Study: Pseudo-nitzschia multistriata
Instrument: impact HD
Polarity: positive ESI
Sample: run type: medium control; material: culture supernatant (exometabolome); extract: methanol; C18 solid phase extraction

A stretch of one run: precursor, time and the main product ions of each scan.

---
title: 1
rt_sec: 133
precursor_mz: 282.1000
mz_values: [123.0476, 124.0550, 110.0378, 253.0942, 137.0526, 221.1199, 144.0190, 204.0904, 223.0818, 139.0669, 122.0389, 125.0598, 111.0403, 254.1002, 107.0257, 163.0709, 82.0148, 93.0098]
intensity_values: [100, 60, 54, 20, 15, 12, 11, 7, 5, 4, 4, 4, 4, 3, 3, 3, 2, 2]

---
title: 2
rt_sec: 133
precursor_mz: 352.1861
mz_values: [158.0546, 352.1852, 122.0408, 128.0401, 350.1783, 123.0474, 98.0247, 159.0583, 110.0276, 130.0558, 334.1754, 116.0377, 140.0414, 112.0421, 219.1017, 137.0511, 139.0686, 167.0661, 187.0914, 202.0683, 100.0402, 144.0221, 249.1179, 86.0224, 124.0548, 72.0051, 142.0532]
intensity_values: [100, 17, 17, 15, 14, 10, 10, 10, 6, 5, 5, 4, 4, 4, 4, 4, 3, 3, 3, 3, 2, 2, 2, 2, 2, 2, 2]

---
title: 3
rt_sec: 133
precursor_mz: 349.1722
mz_values: [349.1729, 158.0553, 122.0401, 123.0473, 139.0681, 128.0395, 347.1576, 116.0374, 98.0246, 124.0525, 347.1927, 140.0409, 82.0276, 138.0578, 147.0575, 135.0493, 219.1057, 81.0053, 137.0534, 204.1176, 167.0658, 177.0860, 332.2119, 150.0627, 80.0107, 301.1168, 87.0080, 111.0463, 253.1054, 160.0622, 110.0305, 129.0431, 205.1009, 188.0846, 250.0754, 133.0567]
intensity_values: [100, 66, 18, 17, 9, 6, 6, 5, 5, 4, 3, 3, 3, 3, 3, 3, 3, 2, 2, 2, 2, 2, 2, 2, 2, 2, 2, 2, 2, 2, 2, 2, 2, 2, 2, 2]

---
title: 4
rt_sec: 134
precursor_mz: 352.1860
mz_values: [158.0543, 350.1753, 122.0398, 123.0475, 352.1856, 159.0571, 349.1729, 128.0404, 137.0536, 98.0249, 110.0296, 82.0260, 161.0665, 189.0662, 139.0705, 167.0629, 187.0896, 213.1030, 144.0192, 199.0895, 109.0297, 248.1316, 175.0489, 143.0606, 180.0753, 235.1119, 191.0844, 250.1167, 152.0409, 219.1024, 263.1485, 124.0506, 136.0546, 229.1102, 186.0689, 178.0611]
intensity_values: [100, 32, 24, 21, 18, 13, 11, 11, 9, 8, 6, 6, 6, 5, 5, 5, 5, 5, 4, 4, 4, 4, 4, 4, 3, 3, 3, 3, 3, 3, 3, 3, 3, 3, 3, 3]

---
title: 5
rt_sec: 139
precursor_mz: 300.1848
mz_values: [202.0858, 102.0565, 123.0856, 216.1026, 145.0216, 159.0394, 81.0319, 99.0087, 228.1025, 298.1633, 149.0692, 123.0490, 203.0898, 128.0766, 115.0067, 281.0925, 103.0602, 217.1064, 119.0182, 124.0898, 221.0986, 193.1150, 185.0762, 282.1911, 254.1043, 197.0690, 253.0985, 150.0706, 177.0661, 110.0395, 137.0631, 106.0297, 176.0661, 179.0832, 242.1175, 84.0440]
intensity_values: [100, 85, 59, 58, 31, 26, 14, 12, 11, 8, 8, 8, 8, 8, 7, 7, 6, 6, 5, 5, 5, 5, 4, 4, 4, 4, 4, 4, 4, 4, 4, 4, 4, 3, 3, 3]

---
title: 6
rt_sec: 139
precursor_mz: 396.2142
mz_values: [394.2049, 393.2006, 123.0474, 158.0553, 249.1184, 110.0397, 124.0551, 221.1166, 122.0385, 98.0245, 187.0898, 205.1025]
intensity_values: [100, 86, 10, 5, 4, 4, 3, 3, 2, 2, 2, 2]

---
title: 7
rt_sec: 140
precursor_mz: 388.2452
mz_values: [89.0224, 133.0560, 386.1691, 122.0398, 249.1178, 123.0489, 177.0881, 113.0272, 372.1720, 157.0567, 139.0451, 386.2567, 119.0546, 201.0919, 371.2140, 134.0598, 124.0537, 195.0975, 313.0923, 135.0534, 217.0829, 372.2081, 278.1227, 211.0914, 371.1547, 159.0542, 202.0855, 345.1708, 166.0622, 167.0634, 109.0294, 123.0863, 370.1977, 327.1462, 330.1324, 186.1045]
intensity_values: [100, 96, 43, 34, 27, 25, 22, 20, 18, 17, 15, 11, 11, 11, 11, 10, 10, 10, 10, 9, 9, 9, 9, 9, 9, 9, 9, 8, 8, 8, 8, 8, 8, 8, 8, 7]

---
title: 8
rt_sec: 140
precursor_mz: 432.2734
mz_values: [133.0557, 89.0227, 177.0864, 216.1048, 157.0589, 122.0394, 139.0455, 415.2432, 123.0483, 430.2218, 132.0146, 134.0589, 191.0832, 159.0390, 113.0255, 201.0891, 217.1031, 123.0859, 215.1028, 219.1022, 432.2720, 124.0544, 225.0853, 131.0546, 147.0521, 221.1150, 205.0901, 153.0652, 110.0363, 246.1268, 115.0058, 190.0999, 109.0296, 289.1526, 150.0306, 95.0503]
intensity_values: [100, 82, 42, 26, 21, 19, 16, 16, 14, 14, 13, 12, 9, 9, 9, 9, 8, 8, 8, 8, 7, 7, 7, 7, 6, 6, 6, 6, 6, 6, 6, 6, 6, 6, 6, 5]

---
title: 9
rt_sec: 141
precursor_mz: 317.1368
mz_values: [225.0828, 132.0140, 106.0306, 317.1414, 199.0876, 123.0481, 137.0352, 197.0859, 231.0938, 315.1609, 153.0405, 134.0677, 302.1704, 174.1068, 99.0082, 241.0732, 105.0006, 202.0895, 95.0510, 139.0860, 145.0373, 145.0703, 182.0751, 155.0582, 187.0879, 104.0401, 150.0248, 163.0863, 198.0882, 300.1833, 228.1185, 258.1593, 133.0709, 160.0467, 226.0883, 171.0901]
intensity_values: [100, 86, 65, 31, 19, 18, 16, 16, 15, 14, 14, 13, 13, 13, 13, 13, 12, 12, 12, 12, 12, 12, 11, 11, 11, 11, 11, 11, 10, 10, 10, 10, 10, 10, 10, 10]

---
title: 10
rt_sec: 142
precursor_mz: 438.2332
mz_values: [438.2317, 435.2145, 122.0383, 132.0154, 436.2171, 147.0522, 123.0468, 249.1213, 436.1779, 149.0687, 293.1331, 202.0921, 281.0891, 269.1071, 421.0596, 231.1153, 253.0952, 183.0559, 123.0849, 121.0673, 135.0524, 175.0847, 423.1711, 186.0856, 131.0522, 174.0683, 191.0880, 263.0854, 215.0861, 144.0558, 206.0885, 205.0999, 241.0510, 159.0582, 234.1046, 162.0685]
intensity_values: [100, 71, 56, 35, 29, 22, 22, 18, 15, 14, 13, 13, 13, 12, 12, 11, 11, 11, 11, 10, 10, 10, 10, 9, 9, 9, 9, 9, 9, 9, 9, 8, 8, 8, 8, 8]

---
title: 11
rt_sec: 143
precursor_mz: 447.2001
mz_values: [122.0399, 447.1995, 123.0474, 139.0681, 281.0996, 253.0940, 191.1058, 225.0390, 219.1049, 137.0541, 207.0253, 221.1144, 314.0749, 177.0890, 417.1868, 167.0653, 144.0184, 445.2331, 280.0980, 237.1137, 114.9885, 249.1192, 124.0510, 103.0048, 164.0507, 89.0236, 150.0404, 197.0397, 139.0436, 110.0356, 81.0053, 227.0889, 419.2038, 239.0759, 148.0617, 199.1238]
intensity_values: [100, 93, 40, 37, 19, 19, 13, 12, 11, 10, 9, 8, 8, 7, 7, 7, 7, 7, 6, 6, 5, 5, 5, 5, 5, 5, 5, 5, 4, 4, 4, 4, 4, 4, 4, 4]

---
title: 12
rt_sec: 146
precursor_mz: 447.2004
mz_values: [122.0396, 447.2004, 123.0475, 139.0682, 167.0672, 281.1046, 207.0264, 191.1072, 197.0406, 225.0380, 219.1024, 81.0079, 137.0567, 250.1288, 206.1068, 174.0793, 221.1176, 149.0666, 124.0501, 177.0885, 222.1266, 249.1191, 445.1868, 179.0799, 251.1237, 161.0671, 208.0299, 147.0758, 163.0497, 132.0166, 114.9883, 189.0135, 235.1001, 135.0504, 192.1095, 133.0556]
intensity_values: [100, 87, 54, 38, 14, 14, 11, 10, 9, 8, 7, 6, 5, 5, 5, 5, 4, 4, 4, 4, 4, 4, 4, 4, 4, 4, 4, 3, 3, 3, 3, 3, 3, 3, 3, 3]

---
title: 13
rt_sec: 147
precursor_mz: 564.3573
mz_values: [133.0563, 237.1165, 89.0230, 122.0397, 157.0597, 139.0448, 249.1159, 167.0677, 177.0858, 245.1209, 123.0472, 182.0569, 281.0970, 289.1488, 221.1184, 279.0778, 209.1175, 281.1237, 305.1278, 562.2681, 179.0861, 311.1291, 125.0275, 145.0739, 110.0368, 546.2864, 201.1042, 224.0672, 205.0632, 124.0538, 134.0598, 377.2080, 265.0949, 361.1713, 239.1243, 313.1241]
intensity_values: [100, 85, 67, 47, 35, 33, 33, 28, 27, 25, 25, 18, 16, 16, 16, 15, 14, 14, 14, 14, 14, 14, 13, 13, 13, 13, 13, 13, 13, 13, 12, 12, 12, 11, 11, 11]

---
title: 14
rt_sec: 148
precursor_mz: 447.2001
mz_values: [122.0399, 447.2007, 139.0690, 123.0471, 207.0256, 167.0668, 219.1029, 191.1057, 225.0371, 281.1038, 137.0524, 197.0398, 124.0521, 133.0557, 177.0890, 81.0063, 250.1255, 174.0780, 221.1211, 206.1074, 189.0146, 249.1139, 417.1872, 103.0413, 280.1005, 140.0708, 89.0238, 138.0590, 222.1243, 178.0946, 251.1317, 429.1904, 128.0382, 204.0918, 179.0824, 208.0301]
intensity_values: [100, 95, 48, 48, 15, 12, 11, 11, 9, 8, 7, 6, 6, 5, 5, 5, 5, 4, 4, 4, 4, 4, 4, 4, 4, 3, 3, 3, 3, 3, 3, 3, 2, 2, 2, 2]

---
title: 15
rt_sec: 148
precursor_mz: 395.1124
mz_values: [123.0478, 124.0554, 110.0380, 253.0944, 221.1202, 137.0532, 281.0918, 249.1178, 254.0992, 144.0202, 125.0592, 204.0911, 222.1223, 139.0695, 223.0809, 395.1135, 111.0427, 219.1023, 122.0413, 282.0957]
intensity_values: [100, 72, 45, 31, 20, 10, 9, 7, 6, 6, 5, 5, 4, 4, 4, 3, 3, 2, 2, 2]

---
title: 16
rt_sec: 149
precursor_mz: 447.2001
mz_values: [447.2003, 122.0396, 123.0473, 139.0687, 207.0258, 281.1053, 167.0676, 191.1056, 219.1040, 225.0384, 197.0411, 81.0066, 221.1191, 137.0527, 177.0898, 250.1243, 206.1067, 179.0833, 174.0782, 124.0500, 140.0720, 178.0957, 417.1900, 148.0597, 280.0993, 208.0299, 205.0959, 222.1282, 298.1326, 249.1171, 189.0146, 204.0914, 169.0442, 114.9885, 163.0533, 282.1081]
intensity_values: [100, 98, 48, 40, 16, 12, 12, 11, 11, 8, 7, 7, 5, 5, 5, 4, 4, 4, 4, 3, 3, 3, 3, 3, 3, 3, 3, 3, 3, 2, 2, 2, 2, 2, 2, 2]

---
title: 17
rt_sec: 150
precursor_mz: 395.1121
mz_values: [123.0478, 124.0550, 110.0380, 253.0935, 221.1191, 137.0538, 122.0408, 281.0926, 144.0200, 204.0915, 139.0669, 125.0566, 223.0797, 254.0996, 111.0405, 205.0980, 395.1098, 149.0667, 249.1174, 82.0149, 133.0713, 173.0716, 171.0927, 393.2296, 171.0537, 115.0065, 222.1250, 159.0908, 145.0271, 217.0981, 167.0681, 159.0547, 282.1005, 225.1045, 177.0873, 95.0136]
intensity_values: [100, 82, 62, 35, 18, 11, 8, 8, 6, 6, 6, 5, 5, 5, 4, 4, 4, 3, 3, 3, 3, 3, 3, 3, 2, 2, 2, 2, 2, 2, 2, 2, 2, 2, 2, 2]

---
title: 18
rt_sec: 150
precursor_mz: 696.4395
mz_values: [133.0558, 89.0224, 177.0870, 447.1991, 131.0401, 679.4117, 448.2091, 175.0704, 182.0586, 103.0038, 221.1187, 157.0602, 696.4393, 449.2038, 309.1656, 164.0418, 265.1245, 211.0863, 249.1320, 257.1033, 349.1559, 441.2016, 335.1920, 307.1497, 321.1188, 134.0609, 403.1418, 291.1623, 145.0717, 327.1518, 353.2112, 373.1574, 335.1415, 315.1844, 394.1878, 694.3136]
intensity_values: [100, 73, 64, 28, 15, 15, 13, 12, 12, 12, 10, 8, 8, 7, 7, 7, 7, 6, 6, 6, 6, 6, 6, 6, 6, 6, 6, 6, 5, 5, 5, 5, 5, 5, 5, 5]

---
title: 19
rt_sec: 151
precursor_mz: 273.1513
mz_values: [273.1516, 116.0371, 214.1596, 102.0202, 105.0365, 133.0713, 147.0505, 111.0467, 135.0859, 84.0062, 111.0107, 213.0557, 125.0271, 187.0780, 153.0410, 135.0488, 158.0718, 107.0521, 186.0706, 181.0801, 184.0625, 159.0926, 215.1588, 271.1671, 196.1153, 145.0197, 163.0603, 160.0499, 195.0897, 215.0987, 226.1077, 228.0811, 139.0455, 227.0929, 123.0514, 142.0563]
intensity_values: [100, 38, 18, 17, 6, 6, 6, 6, 5, 5, 5, 5, 5, 5, 5, 5, 4, 4, 4, 4, 4, 4, 4, 3, 3, 3, 3, 3, 3, 3, 3, 3, 3, 3, 3, 3]

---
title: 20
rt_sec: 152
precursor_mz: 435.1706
mz_values: [132.0141, 150.0268, 225.0834, 133.0550, 93.0188, 325.1061, 269.0758, 106.0316, 133.0187, 417.1588, 89.0224, 206.0589, 343.1164, 226.0849, 123.0471, 326.1077, 75.0042]
intensity_values: [100, 13, 10, 9, 8, 7, 7, 6, 6, 5, 4, 4, 3, 3, 3, 2, 2]

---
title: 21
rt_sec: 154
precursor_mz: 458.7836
mz_values: [457.1538, 133.0563, 89.0228, 103.0043, 122.0389, 177.0880, 457.2383, 221.1202, 311.1476, 124.0492, 87.0060, 457.2695, 191.0870, 131.0406, 167.0657, 233.1048, 193.0983, 147.0383, 173.0700, 139.0448, 127.0442, 224.1062, 253.0945, 104.0376, 267.1300, 134.0571, 225.1018, 157.0741, 137.0658, 207.0738, 239.1278, 145.0723, 195.0778, 102.0325, 187.0838, 123.0537]
intensity_values: [100, 80, 61, 45, 22, 21, 18, 15, 15, 15, 15, 14, 14, 13, 13, 13, 13, 13, 12, 12, 11, 11, 11, 10, 10, 10, 10, 10, 10, 10, 10, 9, 9, 9, 9, 9]

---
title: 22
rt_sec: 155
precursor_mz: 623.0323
mz_values: [623.0320, 540.0049, 477.9850, 558.0148, 475.9891, 393.9616, 455.9821, 541.0065, 413.9698, 415.9637, 331.9412, 351.9489, 289.9290, 559.0143, 353.9452, 411.9757, 395.9585, 287.9318, 269.9227, 349.9520, 329.9502, 416.9543, 274.9151, 352.9342]
intensity_values: [100, 89, 35, 29, 21, 20, 18, 14, 12, 11, 9, 8, 7, 6, 5, 5, 5, 5, 4, 4, 4, 4, 4, 4]

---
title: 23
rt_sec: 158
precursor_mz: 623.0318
mz_values: [540.0033, 623.0333, 477.9865, 558.0162, 393.9637, 455.9819, 475.9905, 413.9674, 415.9638, 331.9431, 541.0070, 351.9513, 289.9295, 353.9470, 478.9841, 559.0193, 133.0554, 89.0232, 287.9330, 269.9209, 329.9468, 125.9593, 290.9132]
intensity_values: [100, 92, 31, 25, 21, 18, 16, 14, 14, 10, 10, 8, 7, 6, 6, 6, 5, 5, 5, 4, 4, 4, 4]

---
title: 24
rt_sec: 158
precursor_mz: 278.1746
mz_values: [191.0631, 218.0893, 233.1133, 205.0804, 117.0378, 105.0359, 155.0586, 179.0597, 178.0534, 91.0183, 204.0719, 203.0635, 278.1755, 192.0690, 115.0214, 129.0388, 217.0807, 193.0755, 234.1168, 202.0569, 180.0659, 219.0919, 141.0417, 143.0543, 206.0816, 119.0534, 165.0423, 156.0632, 128.0326, 118.0404, 159.0905, 159.0536, 145.0751, 189.0682, 175.0881, 131.0542]
intensity_values: [100, 69, 67, 63, 51, 48, 41, 39, 32, 29, 28, 28, 27, 27, 21, 20, 14, 13, 13, 8, 8, 7, 7, 7, 7, 6, 6, 6, 6, 5, 5, 5, 5, 5, 5, 5]

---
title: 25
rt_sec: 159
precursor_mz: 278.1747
mz_values: [191.0628, 218.0885, 117.0373, 233.1137, 105.0359, 205.0791, 155.0586, 91.0176, 179.0617, 178.0538, 204.0713, 203.0637, 278.1745, 192.0688, 129.0384, 193.0783, 217.0805, 234.1158, 141.0404, 219.0931, 115.0221, 180.0634, 145.0709, 84.0444, 118.0410, 128.0313, 206.0810, 190.0554, 156.0647, 216.0728, 119.0514, 202.0578, 103.0207, 143.0564, 207.0925, 153.0408]
intensity_values: [100, 74, 70, 68, 66, 54, 52, 45, 45, 41, 40, 38, 35, 34, 23, 17, 14, 13, 13, 12, 11, 10, 9, 8, 8, 7, 7, 7, 6, 6, 5, 5, 5, 5, 5, 5]

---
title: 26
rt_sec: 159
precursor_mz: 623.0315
mz_values: [623.0316, 540.0025, 477.9846, 558.0121, 393.9622, 475.9902, 455.9825, 415.9654, 413.9696, 541.0081, 331.9432, 289.9277, 457.9749, 395.9572, 351.9497, 353.9451, 478.9891, 204.9507, 291.9238, 278.1732, 125.9604, 371.9575, 559.0159]
intensity_values: [100, 72, 32, 28, 20, 19, 16, 14, 12, 12, 9, 7, 6, 5, 5, 5, 4, 4, 4, 4, 3, 3, 3]

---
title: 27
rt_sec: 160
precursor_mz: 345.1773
mz_values: [273.1523, 345.1776, 274.1577, 271.1358, 343.1594, 145.0728, 185.1068, 135.0515, 159.0918, 121.0681, 157.0747, 143.0565, 227.0874, 343.2390, 119.0530, 123.0510, 171.0930, 173.0698, 159.0521, 93.0374, 167.0798, 117.0367, 129.0368, 179.0630, 131.0555, 213.0762, 235.0975, 169.0806, 144.0574, 147.0522, 328.1826, 139.0473, 213.1075, 209.1104, 229.1030, 185.0837]
intensity_values: [100, 67, 14, 13, 9, 9, 7, 7, 7, 5, 5, 5, 5, 5, 5, 5, 5, 4, 4, 4, 4, 4, 4, 4, 4, 4, 4, 4, 4, 4, 4, 3, 3, 3, 3, 3]

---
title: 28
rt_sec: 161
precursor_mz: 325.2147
mz_values: [233.1463, 91.0180, 86.0592, 84.0430, 234.1497, 325.2145, 92.0215, 148.0845, 112.0430, 121.0696, 105.0377, 131.0547, 135.0521, 205.1070, 155.0581, 137.0649, 235.1506, 87.0614, 143.0594, 132.0502, 133.0711, 107.0513]
intensity_values: [100, 85, 33, 20, 16, 9, 7, 7, 5, 3, 3, 3, 3, 3, 3, 2, 2, 2, 2, 2, 2, 2]

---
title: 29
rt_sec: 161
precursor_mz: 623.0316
mz_values: [623.0315, 540.0023, 477.9844, 558.0147, 475.9889, 393.9604, 455.9794, 331.9430, 413.9687, 415.9669, 541.0070, 351.9487, 353.9446, 278.1748, 457.9796, 289.9308, 395.9577, 478.9856, 269.9184, 287.9332, 290.9119, 204.9514]
intensity_values: [100, 97, 33, 31, 22, 21, 16, 13, 12, 12, 11, 7, 7, 6, 6, 6, 5, 5, 4, 4, 4, 3]

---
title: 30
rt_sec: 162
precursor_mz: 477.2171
mz_values: [132.0141, 150.0269, 475.2491, 269.0772, 135.0734, 225.0831, 123.0491, 133.0166, 405.2440, 117.0583, 167.0706, 135.0514, 161.0692, 459.2078, 133.0725, 309.1724, 159.0898, 81.0308, 99.0450, 131.0583, 201.0675, 193.1017, 147.0898, 179.0832, 165.0651, 325.1056, 93.0321, 474.2475, 343.1254, 187.0891, 193.0718, 144.0367, 173.1093, 281.0991, 173.0708, 151.0463]
intensity_values: [100, 32, 29, 19, 17, 16, 14, 11, 9, 8, 7, 7, 7, 7, 7, 6, 6, 6, 6, 6, 6, 6, 6, 5, 5, 5, 5, 5, 5, 5, 5, 5, 5, 5, 5, 5]

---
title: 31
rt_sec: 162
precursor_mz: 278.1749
mz_values: [191.0624, 218.0887, 233.1139, 117.0375, 205.0792, 105.0358, 91.0178, 155.0589, 179.0603, 204.0709, 203.0636, 192.0678, 178.0534, 278.1767, 129.0395, 193.0781, 217.0811, 219.0930, 234.1177, 115.0218, 141.0411, 206.0829, 190.0536, 153.0416, 202.0558, 128.0314, 231.0972, 207.0954, 103.0202, 84.0437, 156.0621, 206.1678, 118.0411, 180.0647, 79.0161, 194.0831]
intensity_values: [100, 68, 66, 66, 57, 52, 50, 41, 39, 35, 30, 30, 26, 25, 23, 16, 14, 13, 13, 12, 12, 8, 6, 6, 6, 5, 5, 5, 5, 5, 5, 5, 5, 5, 4, 3]

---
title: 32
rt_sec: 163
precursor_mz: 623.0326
mz_values: [623.0325, 540.0035, 558.0126, 477.9853, 393.9615, 475.9878, 415.9656, 455.9810, 413.9696, 331.9419, 541.0096, 351.9466, 290.9127, 278.1751, 559.0204, 289.9258, 478.9763, 287.9332, 291.9234, 247.9138, 457.9738, 329.9480, 245.9203]
intensity_values: [100, 98, 36, 34, 20, 19, 17, 17, 13, 11, 11, 10, 7, 7, 6, 5, 5, 4, 4, 4, 4, 4, 4]

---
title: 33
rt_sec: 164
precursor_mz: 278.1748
mz_values: [191.0627, 233.1132, 218.0890, 205.0794, 117.0377, 105.0356, 91.0178, 155.0582, 203.0639, 179.0608, 178.0531, 204.0716, 192.0683, 278.1750, 129.0389, 193.0773, 217.0800, 234.1166, 115.0212, 219.0924, 141.0404, 206.0842, 153.0422, 202.0553, 118.0406, 190.0539, 180.0649, 106.0391, 103.0197, 207.0948, 231.0985, 154.0492, 84.0432, 128.0326, 142.0470, 130.0443]
intensity_values: [100, 71, 70, 60, 58, 56, 52, 41, 37, 36, 32, 32, 28, 27, 24, 17, 16, 14, 14, 11, 10, 8, 8, 8, 7, 6, 5, 5, 5, 4, 4, 4, 4, 4, 4, 3]

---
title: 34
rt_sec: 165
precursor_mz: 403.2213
mz_values: [331.1973, 403.2214, 332.2027, 329.1782, 105.0359, 333.2039, 301.2110]
intensity_values: [100, 64, 20, 5, 3, 3, 2]

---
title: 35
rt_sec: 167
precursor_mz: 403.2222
mz_values: [331.1969, 403.2223, 332.2007, 329.1809, 401.2050, 149.0699, 133.0738, 147.0522, 301.2136, 179.0817, 195.0926, 145.0740, 147.0901, 121.0689, 387.2235, 135.0511, 183.0941, 221.1090, 173.0710, 165.0662, 193.0974, 157.0748, 211.1292, 225.0983, 109.0328, 131.0537, 123.0476, 151.0486, 267.1479, 95.0118, 135.0872, 187.1255, 173.1060, 161.1050, 189.0647, 271.1372]
intensity_values: [100, 57, 18, 10, 9, 5, 5, 5, 4, 4, 4, 3, 3, 3, 3, 3, 3, 3, 3, 3, 3, 3, 3, 3, 3, 3, 2, 2, 2, 2, 2, 2, 2, 2, 2, 2]

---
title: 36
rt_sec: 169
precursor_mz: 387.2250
mz_values: [387.2255, 132.0136, 157.0738, 135.0877, 189.1048, 159.0939, 193.0777, 123.0490, 385.2064, 139.0460, 215.0851, 91.0169, 197.1118, 151.0837, 135.0503, 145.0710, 173.1063, 95.0133, 213.1069, 95.0498, 119.0552, 81.0309, 279.1571, 145.0366, 163.0514, 150.0263, 169.0737, 249.1357, 223.1250, 131.0564, 125.0663, 251.0726, 179.0810, 109.0306, 155.0807, 177.0649]
intensity_values: [100, 53, 13, 13, 12, 12, 11, 11, 11, 10, 10, 9, 9, 9, 8, 8, 8, 8, 8, 7, 7, 7, 7, 7, 7, 7, 7, 7, 7, 7, 7, 7, 7, 6, 6, 6]

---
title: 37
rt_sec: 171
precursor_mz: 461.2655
mz_values: [389.2423, 461.2670, 390.2465, 459.2682, 171.0923, 387.2256, 149.0680, 119.0524, 121.0693, 135.0498, 175.0867, 183.0936, 165.0625, 109.0683, 139.0464, 174.0742, 445.2302, 109.0311, 133.0679, 217.0991, 391.2494, 173.0710, 331.1972, 205.1002, 145.0712, 287.1316, 231.1159, 155.0573, 227.1218, 183.0557, 213.1055, 111.0473, 225.1506, 270.1201, 141.0451, 195.0810]
intensity_values: [100, 80, 28, 7, 5, 5, 4, 4, 4, 4, 4, 3, 3, 3, 3, 3, 3, 3, 3, 3, 3, 3, 3, 3, 3, 3, 3, 3, 3, 2, 2, 2, 2, 2, 2, 2]

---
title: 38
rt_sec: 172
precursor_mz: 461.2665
mz_values: [389.2422, 461.2668, 390.2458, 391.2501, 459.2552, 331.1956]
intensity_values: [100, 66, 24, 4, 4, 3]

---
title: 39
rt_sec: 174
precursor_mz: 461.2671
mz_values: [389.2413, 461.2642, 390.2488, 459.2488, 387.2258, 145.0706, 203.0865, 173.1052, 133.0702, 135.0496, 161.1053, 237.1056, 197.1075, 163.0837, 105.0361, 123.0508, 381.1993, 137.0665, 175.0871, 159.0912, 177.0656, 149.0681, 109.0296, 401.2342, 169.0760, 243.1183, 147.0517, 229.1419, 104.9989, 217.1381, 111.0472, 189.0668, 179.0805, 162.0760, 199.1255, 109.0672]
intensity_values: [100, 55, 23, 22, 14, 6, 6, 6, 5, 5, 5, 5, 5, 5, 5, 5, 5, 5, 5, 4, 4, 4, 4, 4, 4, 4, 4, 4, 4, 4, 3, 3, 3, 3, 3, 3]

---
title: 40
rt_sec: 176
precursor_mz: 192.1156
mz_values: [119.0193, 91.0183, 109.0311, 192.1166, 118.0332, 115.0209, 120.0237, 117.0370, 146.0699, 149.0675, 165.0449, 121.0311, 137.0559, 162.0618, 105.0148, 133.0356, 79.0160, 130.0486]
intensity_values: [100, 74, 26, 12, 10, 9, 9, 9, 8, 8, 7, 7, 7, 7, 6, 6, 6, 5]
